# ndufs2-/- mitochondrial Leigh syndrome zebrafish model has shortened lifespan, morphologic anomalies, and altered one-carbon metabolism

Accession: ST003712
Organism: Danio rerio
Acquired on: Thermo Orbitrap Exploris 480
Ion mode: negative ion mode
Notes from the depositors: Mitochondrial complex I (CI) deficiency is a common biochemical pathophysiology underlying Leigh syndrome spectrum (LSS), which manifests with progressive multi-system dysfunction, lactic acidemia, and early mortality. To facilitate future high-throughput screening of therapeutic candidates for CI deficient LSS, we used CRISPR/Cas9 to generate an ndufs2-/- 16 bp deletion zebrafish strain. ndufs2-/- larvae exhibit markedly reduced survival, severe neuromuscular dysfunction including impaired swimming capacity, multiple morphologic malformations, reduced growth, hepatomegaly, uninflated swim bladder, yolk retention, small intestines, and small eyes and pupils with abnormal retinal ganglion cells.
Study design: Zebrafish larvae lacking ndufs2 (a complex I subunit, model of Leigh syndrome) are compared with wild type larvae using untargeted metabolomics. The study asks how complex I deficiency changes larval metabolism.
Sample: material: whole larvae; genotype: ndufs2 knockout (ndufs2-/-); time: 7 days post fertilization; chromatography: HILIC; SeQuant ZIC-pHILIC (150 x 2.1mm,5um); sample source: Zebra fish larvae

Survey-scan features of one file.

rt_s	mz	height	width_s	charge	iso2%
443	279.076	3.4e5	9	-	-
443	895.321	2.6e5	6	-	-
443	244.096	2.4e5	9	-	-
445	189.089	1.2e6	11	-	-
445	188.021	1.0e6	11	-	-
445	202.998	1.0e6	10	-	-
445	413.072	9.3e5	9	-	-
445	225.089	7.1e5	14	-	-
445	560.231	4.3e5	7	-	-
445	203.995	4.0e5	11	-	-
445	331.054	3.9e5	6	-	-
445	204.995	3.7e5	9	-	-
445	191.068	3.6e5	7	-	-
445	162.023	3.4e5	6	-	-
445	240.954	2.7e5	9	-	-
446	149.046	1.3e6	10	-	-
446	391.106	1.2e6	10	-	-
446	261.132	1.1e6	6	-	-
446	559.249	1.0e6	9	-	-
446	821.388	7.5e5	6	-	-
446	163.025	6.9e5	10	-	-
446	283.114	5.0e5	7	-	-
446	1083.528	4.0e5	6	-	-
448	387.166	1.5e6	7	-	-
448	371.085	1.1e6	6	-	-
448	124.016	1.0e6	11	-	-
448	346.083	9.6e5	9	-	-
448	131.060	8.1e5	10	-	-
448	167.017	6.4e5	6	-	-
448	465.138	6.0e5	6	-	-
448	120.067	5.0e5	16	-	-
448	424.125	4.9e5	7	-	-
448	554.212	4.3e5	7	-	-
449	239.116	1.0e6	9	-	-
449	450.078	4.8e5	13	-	-
449	190.018	3.8e5	14	-	-
449	339.094	3.7e5	6	-	-
449	146.063	3.6e5	13	-	-
449	110.036	2.6e5	11	-	-
450	143.035	1.0e6	10	-	-
